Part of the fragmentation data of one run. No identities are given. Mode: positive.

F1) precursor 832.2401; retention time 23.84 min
147.0657 10
149.0449 38
167.0556 5
207.0327 6
221.0844 52
225.0430 19
239.0952 17
266.9988 12
281.0513 50
285.0101 26
299.0620 41
326.9655 6
341.0179 27
344.9766 10
355.0703 100
359.0288 21
400.9845 14
415.0372 24
429.0898 5

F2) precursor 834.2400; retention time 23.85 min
147.0656 9
149.0450 51
221.0845 60
222.0850 17
223.0813 12
225.0433 31
239.0953 27
266.9986 13
281.0513 54
282.0510 19
283.0487 22
285.0098 27
286.0082 9
299.0620 45
300.0651 14
301.0596 20
341.0178 22
342.0173 13
343.0156 15
355.0704 100
356.0713 52
357.0679 75
359.0289 22
360.0277 9
361.0259 15
415.0360 17
416.0385 10
417.0356 26

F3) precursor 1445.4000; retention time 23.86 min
340.9795 78
359.9463 14
373.0284 26
432.0639 49
520.0023 12
545.5927 37
711.4508 29
971.0857 37
1031.7606 21
1072.7660 19
1100.6846 30
1162.1169 15
1168.9354 11
1258.9172 19
1282.0162 13
1328.9867 55
1369.2083 12
1385.1564 25
1387.3143 22
1390.0571 37
1395.4501 16
1405.1476 13
1408.3564 46
1409.5691 100
1410.3469 60
1415.9094 24
1426.9072 91
1427.8987 43

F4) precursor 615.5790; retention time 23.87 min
596.3997 1
615.5806 100

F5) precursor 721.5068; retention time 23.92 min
433.3373 10
447.4361 14
465.3583 14
489.4818 10
492.4534 11
515.3263 9
591.4568 19
595.3898 20
603.5236 10
606.5483 21
633.3113 13
643.8280 12
647.4698 18
653.2905 10
660.5529 16
661.5396 100
662.3483 11
663.4686 24
665.2924 14
675.2032 26
679.3215 12
680.3380 11
685.5407 40
686.5511 27
694.5831 10
702.7634 60
703.5858 96
704.4188 84

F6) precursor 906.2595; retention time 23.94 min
147.0658 12
149.0451 50
167.0558 6
207.0326 12
221.0848 75
222.0853 7
225.0433 40
239.0954 24
266.9995 13
281.0517 50
282.0518 7
285.0101 31
295.1037 5
299.0622 40
300.0626 6
341.0182 78
342.0187 13
344.9771 8
355.0707 100
356.0710 20
359.0291 62
360.0293 11
400.9850 20
415.0376 20
418.9958 6
429.0891 32
430.0905 8
475.0038 6

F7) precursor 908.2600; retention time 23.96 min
147.0659 19
149.0451 77
221.0848 100
222.0853 22
223.0809 19
225.0433 55
239.0955 32
281.0517 67
282.0521 21
283.0490 19
285.0102 35
299.0622 47
300.0628 16
301.0594 17
341.0182 85
342.0187 36
343.0162 40
355.0708 100
356.0711 46
357.0682 58
359.0291 65
360.0296 30
361.0266 35
400.9846 17
415.0375 17
429.0892 27
430.0905 16
431.0876 24

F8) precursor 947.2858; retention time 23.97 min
645.4377 20
646.5313 25
661.4714 14
662.6178 12
687.5321 13
693.3973 15
701.6158 19
773.5078 14
811.6673 19
828.7260 18
858.5820 10
886.4580 39
887.3936 72
888.0771 13
889.5795 12
899.3707 14
901.6613 15
903.0412 11
905.3024 10
909.5779 13
910.4009 10
911.5289 44
912.5084 15
927.7612 19
928.6417 82
929.5273 100
930.4904 34
931.5375 17

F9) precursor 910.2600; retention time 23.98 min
147.0659 23
149.0450 86
151.0418 23
221.0846 100
222.0849 35
223.0806 46
225.0428 53
227.0393 21
239.0951 31
281.0512 47
282.0518 27
283.0483 40
285.0098 30
299.0621 38
300.0626 23
301.0597 33
341.0180 54
342.0188 43
343.0160 77
344.0163 23
355.0703 74
356.0705 56
357.0680 100
358.0679 40
359.0322 40
360.0289 41
361.0260 64
431.0876 31

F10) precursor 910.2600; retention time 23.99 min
267.0249 7
269.0037 8
280.9946 9
282.0947 6
283.0474 9
285.0565 5
326.9489 6
341.0175 21
341.9848 17
343.0501 26
343.9655 8
345.0900 8
354.9779 35
356.0413 27
357.0252 48
358.0211 13
359.0037 19
361.0300 5
429.0235 33
430.0590 50
431.0402 100
432.0366 44
433.0220 38
505.0803 4
892.8978 6

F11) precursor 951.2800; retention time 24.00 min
234.1811 18
268.0250 56
341.1908 13
355.1053 34
414.0490 9
467.5023 15
637.2868 36
698.9948 25
715.1744 8
794.4045 7
798.1334 33
825.5672 14
830.5993 26
852.5424 11
877.7991 15
893.4985 10
911.5917 100
912.7819 13
914.8803 30
915.4908 38
916.1741 40
920.7321 9
922.7792 33
924.4981 46
932.8033 36
933.6464 83

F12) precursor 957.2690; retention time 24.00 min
390.3139 10
435.2693 11
563.3788 9
727.7017 17
771.5443 9
794.4827 9
795.5256 10
796.5538 14
800.6170 11
825.8459 11
840.4901 14
865.9502 12
866.5653 13
879.0394 10
893.8643 11
895.6537 10
896.4956 30
897.5430 52
898.4735 9
908.9420 9
909.6880 22
910.6623 34
911.5511 40
912.7350 13
920.3249 29
927.3950 20
938.7419 100
939.7596 86

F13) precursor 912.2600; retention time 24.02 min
149.0451 80
151.0417 41
221.0844 74
222.0855 47
223.0811 63
225.0429 36
227.0391 42
239.0953 27
281.0517 30
283.0487 51
301.0591 45
341.0190 26
342.0190 31
343.0150 100
344.0164 38
345.0135 33
355.0706 46
356.0700 54
357.0684 96
358.0667 68
359.0622 57
360.0317 32
361.0258 78
362.0251 48
363.0265 34
431.0867 26
432.0869 28
896.1837 26

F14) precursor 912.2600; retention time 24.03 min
267.0153 5
268.8745 10
281.0341 8
281.9602 8
283.0181 15
284.9908 6
340.9630 13
341.9246 19
342.9218 33
343.9226 21
344.9256 18
345.8557 6
354.9810 23
355.9959 26
356.9613 59
357.9644 36
358.9724 36
359.9948 15
361.0117 10
428.9406 19
429.9969 41
431.0015 100
431.9988 85
432.9731 87
433.9677 30
435.0165 15
507.0613 8
895.1541 7

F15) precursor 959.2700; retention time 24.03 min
297.6951 11
537.6093 12
576.7002 10
600.6123 9
610.7095 14
736.1949 10
739.8189 8
764.9807 18
777.9149 21
781.5566 11
787.8171 14
801.9564 15
842.9361 8
860.3924 9
870.7159 13
881.8110 28
898.8669 34
899.7879 39
901.1840 19
911.4609 37
912.5513 20
923.5222 16
924.6487 9
929.6379 43
940.7572 100
941.7335 78
942.7178 46
943.4595 14

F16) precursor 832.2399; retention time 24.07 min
147.0659 8
149.0450 32
167.0558 4
207.0326 4
221.0846 45
225.0431 17
239.0952 17
266.9990 10
281.0514 41
285.0099 20
299.0620 35
326.9663 6
341.0179 24
344.9766 9
355.0703 100
359.0291 18
400.9848 12
415.0374 25
429.0890 7

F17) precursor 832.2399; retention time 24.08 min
221.1065 5
266.9724 10
281.0472 23
298.9234 6
341.0276 6
355.0662 100
414.9717 5
429.0695 12
503.0722 17
577.1997 4
813.6477 5
814.7897 4

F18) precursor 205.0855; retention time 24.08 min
104.1204 13
105.1429 5
148.9828 89
163.9525 100

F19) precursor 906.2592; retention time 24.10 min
147.0658 11
149.0450 48
167.0558 7
207.0327 10
221.0846 75
225.0431 41
239.0951 22
266.9996 13
281.0514 54
285.0099 28
295.1027 5
299.0621 37
326.9657 6
341.0179 77
344.9773 7
355.0704 100
359.0289 65
400.9853 17
415.0374 20
418.9948 7
429.0889 35
475.0034 5
489.0561 4

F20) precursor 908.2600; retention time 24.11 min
147.0656 22
149.0448 73
221.0843 98
222.0854 19
223.0809 15
225.0427 58
239.0946 35
266.9983 17
281.0512 62
282.0518 22
283.0481 21
285.0093 41
299.0616 51
301.0591 16
341.0173 74
342.0184 36
343.0162 34
355.0701 100
356.0705 45
357.0686 59
359.0290 73
360.0290 31
361.0267 32
400.9839 17
415.0381 15
417.0376 15
429.0892 28
431.0891 20

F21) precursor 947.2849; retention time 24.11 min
269.3304 5
439.1334 9
574.7761 13
593.3290 7
646.4567 40
693.4790 6
733.7130 13
740.7177 36
759.6280 9
769.4801 20
789.9450 11
861.4652 21
885.5153 12
887.1619 49
887.8083 19
888.4506 45
893.2170 7
902.6637 9
909.0313 12
911.2791 6
913.4344 36
914.4066 15
918.7825 20
928.3970 100
929.5464 22

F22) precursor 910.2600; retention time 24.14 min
149.0448 90
221.0845 93
222.0854 30
223.0801 43
225.0434 53
239.0957 26
281.0515 45
282.0515 27
283.0476 35
285.0089 31
287.0077 34
299.0617 38
300.0606 27
301.0596 37
341.0176 53
342.0193 49
343.0160 77
344.0117 17
355.0701 69
356.0701 58
357.0681 100
358.0685 33
359.0295 38
360.0295 40
361.0264 75
362.0279 17
417.0339 28
431.0878 37

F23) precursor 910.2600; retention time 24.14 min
223.1895 5
266.9782 9
268.1554 6
269.0031 9
270.0406 5
281.0237 11
283.0465 9
340.9897 18
342.1705 14
342.9304 28
343.9830 17
345.0668 6
354.9776 46
356.1136 32
357.0658 47
358.0399 20
359.0916 13
360.9827 5
429.0995 29
430.0545 45
430.9879 100
432.0587 48
433.0289 36
503.1608 5
505.1184 4
874.1633 4
892.7401 6
893.6494 5

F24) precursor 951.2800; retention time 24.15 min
266.9235 20
342.1696 21
357.1988 15
358.7435 16
385.2911 14
540.3323 22
632.5593 22
640.1089 8
691.4208 23
700.0987 12
713.6583 7
753.6513 10
758.1003 9
763.8235 17
817.5213 30
826.0204 16
849.3427 16
878.2607 22
890.4823 15
891.6767 17
906.0488 39
911.7552 84
916.5402 6
919.5901 19
932.6377 82
933.5316 100
944.2651 46

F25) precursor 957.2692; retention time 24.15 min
501.1285 8
707.7994 6
724.8564 7
757.7220 10
763.5951 6
783.7158 20
797.5627 6
824.6612 6
825.8387 6
828.1388 7
842.8380 12
843.8054 7
866.4401 6
869.7533 6
881.7208 9
893.7150 9
896.9106 37
897.8248 66
898.8389 15
910.7789 68
911.7686 25
920.7303 9
921.7269 12
922.9674 7
926.7811 18
929.5898 7
938.7744 100
939.7585 67

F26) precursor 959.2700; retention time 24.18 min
95.0891 34
97.8751 37
105.0540 35
115.9217 32
122.8564 35
202.0714 32
222.1666 38
257.1690 35
785.2855 31
853.0656 37
912.6837 43
913.6669 46
940.6505 100
941.6569 70

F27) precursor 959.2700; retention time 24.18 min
721.6547 5
768.0500 5
798.8267 5
800.6834 6
823.6242 5
825.4603 5
839.1271 10
854.6093 6
868.7470 21
869.5643 12
871.7105 6
881.8486 5
882.8280 5
885.7145 6
898.8057 32
899.7842 21
900.7521 7
906.3793 5
912.6227 17
913.6002 11
922.9536 17
924.7795 6
928.6209 6
929.4257 6
940.6591 100
941.6775 84
942.6837 15
950.2196 5

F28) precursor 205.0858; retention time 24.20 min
104.0706 15
105.0741 9
119.9774 11
163.9280 16
163.9687 100
164.9513 5
173.0239 5
182.0606 7
205.0864 86

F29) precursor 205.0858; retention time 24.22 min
104.1050 10
148.9616 100
163.9344 93
187.1640 5

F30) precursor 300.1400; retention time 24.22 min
106.1299 15
113.9685 10
120.0763 16
132.9601 11
138.8759 9
144.1615 5
167.9459 13
177.2275 31
178.1580 17
190.1802 17
199.1964 29
203.1453 8
212.0825 13
215.0142 12
222.1962 11
232.1227 9
240.0317 57
241.0199 23
254.0898 14
257.9872 19
259.0052 68
272.2698 17
273.1876 32
282.2850 76
283.2343 100

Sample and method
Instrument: LTQ Velos ETD
Run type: blank
Method: LC-MS/MS lipidomics, positive mode
Title: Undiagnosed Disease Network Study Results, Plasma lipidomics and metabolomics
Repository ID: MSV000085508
